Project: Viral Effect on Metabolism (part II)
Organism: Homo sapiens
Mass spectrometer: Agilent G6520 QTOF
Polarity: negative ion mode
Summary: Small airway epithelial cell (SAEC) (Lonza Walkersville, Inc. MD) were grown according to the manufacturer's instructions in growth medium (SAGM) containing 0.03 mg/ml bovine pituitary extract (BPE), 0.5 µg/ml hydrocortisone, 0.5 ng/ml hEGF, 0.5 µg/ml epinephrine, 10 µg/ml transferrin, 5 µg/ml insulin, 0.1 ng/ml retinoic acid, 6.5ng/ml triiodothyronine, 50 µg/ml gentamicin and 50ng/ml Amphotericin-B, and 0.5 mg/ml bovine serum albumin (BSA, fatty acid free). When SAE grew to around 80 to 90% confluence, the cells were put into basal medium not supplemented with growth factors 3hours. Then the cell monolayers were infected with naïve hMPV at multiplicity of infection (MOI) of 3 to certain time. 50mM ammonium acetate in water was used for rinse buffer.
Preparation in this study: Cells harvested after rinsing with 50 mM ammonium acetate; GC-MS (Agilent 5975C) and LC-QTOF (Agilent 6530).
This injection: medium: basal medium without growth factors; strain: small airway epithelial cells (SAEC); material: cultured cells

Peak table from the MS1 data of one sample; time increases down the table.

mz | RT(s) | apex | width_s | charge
672.049 | 598 | 3.8e3 | 68 | -
527.130 | 598 | 1.8e3 | 7 | -
168.964 | 598 | 1.4e3 | 52 | -
522.281 | 598 | 1.3e3 | 13 | -
650.301 | 598 | 1.2e3 | 97 | -
1167.960 | 598 | 1.1e3 | 46 | -
559.125 | 599 | 3.0e3 | 94 | -
631.057 | 599 | 1.9e3 | 100 | -
467.017 | 599 | 1.2e3 | 22 | -
949.100 | 599 | 1.1e3 | 84 | -
734.998 | 600 | 1.9e3 | 66 | -
990.088 | 600 | 1.5e3 | 73 | -
189.047 | 600 | 1.3e3 | 26 | -
256.850 | 600 | 1.2e3 | 19 | -
492.903 | 601 | 1.9e3 | 17 | -
1192.212 | 601 | 1.5e3 | 79 | -
225.081 | 601 | 1.1e3 | 12 | -
1195.204 | 602 | 2.3e3 | 83 | 1
504.031 | 602 | 1.4e3 | 61 | -
221.012 | 603 | 2.8e3 | 40 | -
689.017 | 603 | 1.5e3 | 91 | -
516.932 | 603 | 1.3e3 | 70 | -
491.144 | 603 | 1.2e3 | 43 | -
750.982 | 603 | 1.1e3 | 78 | -
819.206 | 604 | 2.5e3 | 93 | -
465.019 | 604 | 1.7e3 | 46 | -
168.968 | 604 | 1.7e3 | 6 | -
378.983 | 604 | 1.2e3 | 12 | -
378.054 | 604 | 1.2e3 | 22 | -
891.140 | 604 | 1.2e3 | 95 | -
1191.209 | 605 | 3.3e3 | 78 | -
629.061 | 605 | 2.0e3 | 97 | -
337.053 | 605 | 1.3e3 | 22 | -
261.066 | 606 | 3.8e3 | 5 | -
148.981 | 606 | 3.6e3 | 57 | -
695.024 | 606 | 2.0e3 | 72 | -
752.985 | 606 | 1.4e3 | 65 | -
461.048 | 606 | 1.2e3 | 18 | -
458.976 | 607 | 2.3e3 | 30 | -
693.026 | 607 | 2.2e3 | 48 | -
460.968 | 607 | 1.3e3 | 17 | -
518.929 | 607 | 1.2e3 | 48 | -
459.052 | 608 | 2.8e3 | 45 | -
111.006 | 608 | 1.7e3 | 17 | -
446.073 | 608 | 1.7e3 | 35 | -
487.006 | 608 | 1.4e3 | 8 | -
541.055 | 608 | 1.2e3 | 16 | -
1091.265 | 608 | 1.1e3 | 15 | -
193.008 | 609 | 3.4e3 | 29 | -
667.143 | 609 | 1.6e3 | 15 | -
481.033 | 609 | 1.4e3 | 19 | -
461.114 | 609 | 1.4e3 | 17 | -
431.039 | 609 | 1.2e3 | 13 | -
399.033 | 610 | 2.9e3 | 33 | -
895.147 | 610 | 2.1e3 | 11 | 1
719.057 | 610 | 2.0e3 | 11 | -
721.052 | 610 | 1.6e3 | 11 | -
706.148 | 610 | 1.4e3 | 42 | -
513.028 | 610 | 1.4e3 | 12 | -
190.993 | 610 | 1.3e3 | 14 | -
480.960 | 610 | 1.2e3 | 14 | -
233.002 | 610 | 1.2e3 | 18 | -
955.109 | 610 | 1.2e3 | 13 | -
719.125 | 610 | 1.1e3 | 8 | -
429.043 | 611 | 2.8e3 | 16 | -
401.022 | 611 | 2.4e3 | 12 | -
275.030 | 611 | 1.7e3 | 7 | -
424.991 | 611 | 1.3e3 | 8 | -
453.090 | 612 | 2.6e3 | 15 | -
253.029 | 612 | 1.8e3 | 26 | -
689.123 | 612 | 1.5e3 | 11 | -
979.134 | 612 | 1.3e3 | 9 | -
691.180 | 612 | 1.2e3 | 9 | -
869.263 | 612 | 1.2e3 | 13 | -
470.253 | 612 | 1.1e3 | 20 | -
599.098 | 612 | 1.1e3 | 9 | -
631.164 | 613 | 3.5e3 | 13 | -
422.994 | 613 | 3.0e3 | 15 | -
255.106 | 613 | 2.4e3 | 47 | -
1097.270 | 613 | 2.4e3 | 21 | 1
359.022 | 613 | 2.4e3 | 14 | -
60.018 | 613 | 1.1e3 | 20 | -
262.071 | 613 | 1.1e3 | 6 | -
455.073 | 613 | 1.1e3 | 12 | -
921.181 | 614 | 3.1e3 | 12 | 1
393.067 | 614 | 2.9e3 | 14 | -
1181.259 | 614 | 1.9e3 | 18 | -
715.148 | 614 | 1.9e3 | 11 | -
477.047 | 614 | 1.5e3 | 14 | -
659.111 | 614 | 1.3e3 | 22 | -
462.988 | 614 | 1.2e3 | 7 | -
965.138 | 614 | 1.1e3 | 22 | -
909.381 | 615 | 1.4e3 | 73 | -
178.054 | 615 | 1.1e3 | 21 | -
211.064 | 615 | 1.1e3 | 10 | -
639.124 | 615 | 1.1e3 | 5 | -
943.166 | 616 | 1.7e3 | 8 | -
459.053 | 616 | 1.6e3 | 10 | -
1099.291 | 616 | 1.5e3 | 27 | -
225.081 | 616 | 1.3e3 | 8 | -
729.110 | 616 | 1.2e3 | 9 | -
301.089 | 617 | 1.9e3 | 12 | -
619.099 | 617 | 1.4e3 | 6 | -
1183.247 | 617 | 1.4e3 | 29 | -
705.059 | 617 | 1.3e3 | 23 | -
485.097 | 617 | 1.1e3 | 31 | -
263.017 | 618 | 1.6e3 | 8 | -
455.166 | 618 | 1.5e3 | 39 | -
840.243 | 618 | 1.3e3 | 6 | -
595.136 | 618 | 1.1e3 | 11 | -
662.175 | 619 | 2.1e3 | 31 | -
433.183 | 620 | 3.9e3 | 34 | -
366.041 | 620 | 1.5e3 | 7 | -
492.102 | 620 | 1.3e3 | 36 | -
286.973 | 620 | 1.3e3 | 11 | -
467.148 | 620 | 1.1e3 | 23 | -
767.143 | 621 | 2.9e3 | 29 | -
322.091 | 621 | 1.7e3 | 17 | -
663.167 | 621 | 1.5e3 | 27 | -
1121.314 | 621 | 1.2e3 | 17 | -
732.412 | 621 | 1.1e3 | 19 | -
967.192 | 622 | 2.1e3 | 23 | 1
921.210 | 622 | 2.0e3 | 19 | -
508.064 | 622 | 1.5e3 | 36 | -
403.095 | 623 | 2.9e3 | 35 | -
743.176 | 623 | 2.5e3 | 30 | -
435.123 | 623 | 2.3e3 | 39 | -
686.141 | 623 | 2.0e3 | 30 | -
587.083 | 623 | 1.8e3 | 35 | -
693.265 | 623 | 1.8e3 | 13 | -
514.144 | 623 | 1.6e3 | 44 | -
649.192 | 623 | 1.6e3 | 17 | -
780.028 | 623 | 1.2e3 | 366 | -
996.353 | 624 | 2.3e3 | 35 | -
684.159 | 624 | 1.9e3 | 26 | -
765.159 | 624 | 1.8e3 | 26 | -
789.117 | 624 | 1.6e3 | 29 | -
619.111 | 624 | 1.2e3 | 27 | -
1124.300 | 625 | 3.0e3 | 25 | -
241.092 | 625 | 2.5e3 | 35 | -
417.070 | 625 | 1.7e3 | 25 | -
241.215 | 625 | 1.4e3 | 8 | -
479.182 | 625 | 1.4e3 | 24 | -
172.004 | 625 | 1.2e3 | 7 | -
219.082 | 625 | 1.2e3 | 40 | -
861.235 | 626 | 3.4e3 | 25 | 1
565.103 | 626 | 3.0e3 | 34 | -
865.215 | 626 | 2.8e3 | 28 | -
1033.304 | 626 | 2.6e3 | 33 | 1
1189.242 | 626 | 1.5e3 | 26 | -
335.068 | 627 | 3.2e3 | 27 | -
581.170 | 627 | 2.9e3 | 25 | -
535.126 | 627 | 2.7e3 | 31 | -
997.349 | 627 | 1.6e3 | 30 | -
840.252 | 627 | 1.5e3 | 20 | -
1168.304 | 627 | 1.4e3 | 17 | -
235.177 | 627 | 1.4e3 | 12 | -
708.126 | 627 | 1.1e3 | 30 | -
617.126 | 627 | 1.1e3 | 14 | -
773.223 | 628 | 3.1e3 | 41 | 1
501.169 | 629 | 2.7e3 | 59 | -
281.099 | 629 | 2.2e3 | 17 | -
322.086 | 629 | 1.8e3 | 37 | -
522.155 | 629 | 1.6e3 | 27 | -
439.050 | 629 | 1.4e3 | 25 | -
1027.219 | 629 | 1.1e3 | 24 | -
343.074 | 630 | 2.9e3 | 35 | -
945.213 | 630 | 2.5e3 | 24 | 1
543.135 | 630 | 2.5e3 | 34 | -
515.145 | 630 | 2.2e3 | 16 | -
761.248 | 630 | 1.7e3 | 32 | -
879.187 | 630 | 1.3e3 | 29 | -
604.139 | 631 | 2.7e3 | 32 | -
484.101 | 631 | 2.0e3 | 35 | -
1146.280 | 631 | 1.8e3 | 27 | 1
930.252 | 631 | 1.7e3 | 29 | -
515.153 | 631 | 1.7e3 | 20 | -
801.215 | 631 | 1.6e3 | 29 | -
211.061 | 631 | 1.3e3 | 15 | -
301.075 | 631 | 1.2e3 | 6 | -
595.148 | 631 | 1.1e3 | 19 | -
542.139 | 632 | 3.7e3 | 30 | -
1167.260 | 632 | 3.1e3 | 25 | -
470.116 | 632 | 1.8e3 | 36 | -
619.117 | 632 | 1.5e3 | 7 | -
687.118 | 632 | 1.5e3 | 10 | -
849.144 | 632 | 1.4e3 | 29 | -
1169.266 | 632 | 1.2e3 | 20 | -
456.198 | 632 | 1.1e3 | 13 | -
451.160 | 633 | 2.6e3 | 40 | -
908.261 | 633 | 2.5e3 | 30 | -
795.204 | 633 | 1.7e3 | 24 | 1
172.006 | 633 | 1.4e3 | 27 | -
382.070 | 633 | 1.3e3 | 31 | -
441.036 | 633 | 1.2e3 | 14 | -
365.265 | 634 | 1.3e3 | 131 | -
597.133 | 634 | 1.2e3 | 13 | -
411.058 | 635 | 3.6e3 | 38 | -
1125.296 | 635 | 2.0e3 | 26 | -
337.052 | 636 | 3.8e3 | 37 | -
389.117 | 636 | 3.6e3 | 36 | -
357.042 | 636 | 2.4e3 | 12 | -
390.116 | 636 | 1.7e3 | 39 | -
692.159 | 636 | 1.6e3 | 34 | -
493.120 | 636 | 1.1e3 | 35 | -
280.103 | 636 | 1.1e3 | 10 | -
589.064 | 637 | 3.4e3 | 35 | 1
707.116 | 637 | 3.4e3 | 30 | -
670.176 | 637 | 2.8e3 | 32 | 1
837.475 | 637 | 2.4e3 | 36 | 1
691.383 | 637 | 1.8e3 | 27 | -
313.080 | 637 | 1.8e3 | 32 | -
605.131 | 637 | 1.6e3 | 29 | -
813.085 | 637 | 1.3e3 | 30 | -
867.456 | 637 | 1.1e3 | 35 | -
768.146 | 637 | 1.1e3 | 22 | -
863.492 | 638 | 3.5e3 | 36 | 1
275.049 | 638 | 3.0e3 | 34 | -
704.376 | 638 | 2.1e3 | 11 | -
729.103 | 638 | 1.9e3 | 27 | 1
130.044 | 638 | 1.9e3 | 43 | -
705.388 | 638 | 1.8e3 | 29 | -
703.382 | 638 | 1.7e3 | 30 | -
929.162 | 638 | 1.7e3 | 27 | -
301.068 | 638 | 1.7e3 | 6 | -
1035.123 | 638 | 1.6e3 | 27 | -
262.075 | 638 | 1.3e3 | 29 | -
479.177 | 638 | 1.3e3 | 10 | -
746.419 | 638 | 1.2e3 | 20 | -
688.371 | 639 | 2.3e3 | 36 | -
1013.146 | 639 | 2.3e3 | 25 | -
687.106 | 639 | 1.9e3 | 6 | -
641.091 | 639 | 1.7e3 | 23 | -
426.065 | 639 | 1.1e3 | 29 | -
178.054 | 639 | 1.1e3 | 20 | -
753.064 | 640 | 4.0e3 | 15 | 1
991.166 | 640 | 2.0e3 | 28 | -
719.398 | 640 | 1.7e3 | 38 | 1
674.357 | 640 | 1.6e3 | 37 | 1
671.067 | 640 | 1.5e3 | 31 | -
745.418 | 640 | 1.4e3 | 34 | -
315.044 | 640 | 1.3e3 | 22 | -
798.122 | 640 | 1.2e3 | 13 | -
689.399 | 641 | 3.6e3 | 36 | -
529.042 | 641 | 3.4e3 | 37 | 1
793.056 | 641 | 3.0e3 | 14 | 1
419.051 | 641 | 2.7e3 | 27 | 1
663.377 | 641 | 2.1e3 | 37 | 1
717.400 | 641 | 2.1e3 | 33 | -
865.470 | 641 | 2.1e3 | 34 | -
527.147 | 641 | 1.9e3 | 38 | -
518.185 | 641 | 1.8e3 | 52 | -
859.029 | 641 | 1.7e3 | 15 | -
661.092 | 641 | 1.7e3 | 9 | -
611.044 | 641 | 1.7e3 | 37 | -
866.455 | 641 | 1.4e3 | 34 | -
258.054 | 641 | 1.4e3 | 13 | -
776.143 | 641 | 1.3e3 | 25 | -
648.340 | 641 | 1.1e3 | 34 | -
706.389 | 641 | 1.1e3 | 29 | -
487.029 | 642 | 3.8e3 | 14 | -
547.211 | 642 | 3.1e3 | 40 | -
731.409 | 642 | 2.5e3 | 27 | 1
690.391 | 642 | 2.4e3 | 37 | -
553.003 | 642 | 2.3e3 | 16 | -
463.002 | 642 | 1.5e3 | 7 | -
730.391 | 642 | 1.3e3 | 33 | -
715.412 | 642 | 1.3e3 | 36 | -
463.065 | 642 | 1.2e3 | 9 | -
399.027 | 642 | 1.2e3 | 8 | -
635.005 | 642 | 1.1e3 | 20 | -
441.031 | 642 | 1.1e3 | 16 | -
704.370 | 643 | 2.7e3 | 34 | -
359.031 | 643 | 2.7e3 | 35 | -
569.030 | 643 | 1.8e3 | 20 | -
718.392 | 643 | 1.4e3 | 39 | -
647.343 | 643 | 1.3e3 | 44 | -
702.379 | 643 | 1.3e3 | 29 | -
590.253 | 644 | 2.2e3 | 43 | 1
538.043 | 644 | 2.0e3 | 17 | -
448.047 | 644 | 1.7e3 | 34 | -
633.300 | 644 | 1.5e3 | 31 | -
421.010 | 644 | 1.5e3 | 15 | -
672.373 | 644 | 1.5e3 | 42 | -
528.959 | 644 | 1.1e3 | 22 | -
658.969 | 644 | 1.1e3 | 8 | -
983.996 | 645 | 3.8e3 | 4 | -
1041.039 | 645 | 2.4e3 | 9 | -
516.062 | 645 | 2.3e3 | 18 | -
1177.232 | 645 | 1.7e3 | 9 | -
592.984 | 645 | 1.7e3 | 8 | -
421.005 | 645 | 1.5e3 | 11 | -
605.997 | 645 | 1.4e3 | 79 | -
1062.022 | 645 | 1.3e3 | 73 | -
292.041 | 645 | 1.2e3 | 24 | -
177.985 | 645 | 1.2e3 | 15 | -
262.950 | 645 | 1.2e3 | 10 | -
682.930 | 646 | 2.0e3 | 15 | -
660.949 | 646 | 2.0e3 | 17 | -
474.941 | 646 | 1.4e3 | 14 | -
644.010 | 646 | 1.4e3 | 14 | -
217.084 | 646 | 1.2e3 | 13 | -
145.059 | 646 | 1.2e3 | 9 | -
729.396 | 646 | 1.2e3 | 24 | -
171.026 | 646 | 1.2e3 | 11 | -
616.957 | 646 | 1.2e3 | 12 | -
247.041 | 647 | 3.5e3 | 9 | -
263.011 | 647 | 3.1e3 | 75 | -
376.906 | 647 | 2.3e3 | 40 | -
427.018 | 647 | 1.7e3 | 22 | -
578.025 | 647 | 1.5e3 | 11 | -
592.972 | 647 | 1.3e3 | 10 | -
175.162 | 647 | 1.1e3 | 46 | -
310.932 | 648 | 3.4e3 | 40 | -
434.946 | 648 | 3.4e3 | 35 | -
450.977 | 648 | 2.8e3 | 34 | -
195.085 | 648 | 1.6e3 | 10 | -
115.076 | 648 | 1.4e3 | 27 | -
516.953 | 648 | 1.4e3 | 27 | -
286.102 | 648 | 1.3e3 | 111 | -
371.073 | 648 | 1.2e3 | 15 | -
151.022 | 648 | 1.1e3 | 13 | -
722.923 | 648 | 1.1e3 | 9 | -
506.832 | 649 | 2.2e3 | 32 | -
492.988 | 649 | 1.8e3 | 44 | -
705.383 | 649 | 1.5e3 | 16 | -
242.949 | 649 | 1.4e3 | 22 | -
532.962 | 649 | 1.1e3 | 15 | -
387.027 | 650 | 2.8e3 | 57 | -
352.860 | 650 | 1.7e3 | 13 | -
143.021 | 650 | 1.7e3 | 90 | -
300.988 | 650 | 1.1e3 | 28 | -
444.971 | 650 | 1.1e3 | 6 | -
190.009 | 651 | 3.1e3 | 22 | -
280.979 | 651 | 2.4e3 | 10 | -
392.934 | 651 | 2.2e3 | 43 | -
612.795 | 651 | 1.9e3 | 28 | -
314.022 | 651 | 1.7e3 | 22 | -
458.908 | 651 | 1.5e3 | 30 | -
272.013 | 651 | 1.3e3 | 6 | -
467.910 | 651 | 1.3e3 | 18 | -
562.800 | 651 | 1.2e3 | 37 | -
824.725 | 651 | 1.1e3 | 32 | -
247.985 | 652 | 1.5e3 | 18 | -
540.820 | 652 | 1.3e3 | 26 | -
434.856 | 652 | 1.3e3 | 38 | -
340.990 | 652 | 1.2e3 | 18 | -
99.006 | 653 | 2.7e3 | 98 | -
279.059 | 653 | 1.6e3 | 24 | -
211.062 | 653 | 1.4e3 | 27 | -
755.446 | 653 | 1.3e3 | 27 | -
328.895 | 653 | 1.2e3 | 27 | -
361.945 | 654 | 2.6e3 | 17 | -
440.861 | 654 | 2.0e3 | 37 | -
195.081 | 654 | 1.7e3 | 24 | -
754.436 | 654 | 1.5e3 | 21 | -
401.938 | 654 | 1.4e3 | 14 | -
174.058 | 654 | 1.4e3 | 19 | -
246.003 | 654 | 1.4e3 | 24 | -
286.907 | 654 | 1.3e3 | 12 | -
337.986 | 654 | 1.2e3 | 7 | -
546.823 | 654 | 1.2e3 | 31 | -
354.856 | 654 | 1.2e3 | 17 | -
563.322 | 655 | 2.8e3 | 21 | -
427.160 | 655 | 2.8e3 | 18 | -
295.973 | 655 | 2.1e3 | 20 | -
277.024 | 655 | 1.6e3 | 28 | -
367.115 | 655 | 1.5e3 | 20 | -
606.357 | 655 | 1.5e3 | 10 | -
521.030 | 655 | 1.2e3 | 26 | -
537.309 | 655 | 1.2e3 | 16 | -
704.373 | 655 | 1.1e3 | 10 | -
554.331 | 655 | 1.1e3 | 12 | -
296.121 | 656 | 2.8e3 | 15 | -
218.986 | 656 | 1.4e3 | 54 | -
756.412 | 656 | 1.3e3 | 19 | 1
302.946 | 656 | 1.3e3 | 20 | -
405.178 | 657 | 3.1e3 | 17 | 1
164.978 | 657 | 2.8e3 | 57 | -
431.098 | 657 | 2.1e3 | 17 | -
424.073 | 657 | 1.6e3 | 15 | -
418.085 | 657 | 1.4e3 | 10 | -
225.079 | 657 | 1.4e3 | 49 | -
573.115 | 657 | 1.3e3 | 20 | -
580.349 | 658 | 3.1e3 | 21 | -
349.095 | 658 | 2.9e3 | 26 | -
249.080 | 658 | 2.3e3 | 40 | -
467.152 | 658 | 1.6e3 | 20 | -
631.077 | 658 | 1.6e3 | 16 | -
564.322 | 658 | 1.4e3 | 16 | -
307.028 | 658 | 1.3e3 | 16 | -
639.086 | 658 | 1.2e3 | 19 | -
349.020 | 658 | 1.2e3 | 6 | -
464.056 | 658 | 1.2e3 | 10 | -
354.122 | 658 | 1.1e3 | 23 | -
358.094 | 658 | 1.1e3 | 19 | -
163.049 | 659 | 2.8e3 | 23 | -
533.123 | 659 | 2.0e3 | 17 | -
318.109 | 659 | 1.8e3 | 10 | -
608.947 | 659 | 1.6e3 | 27 | -
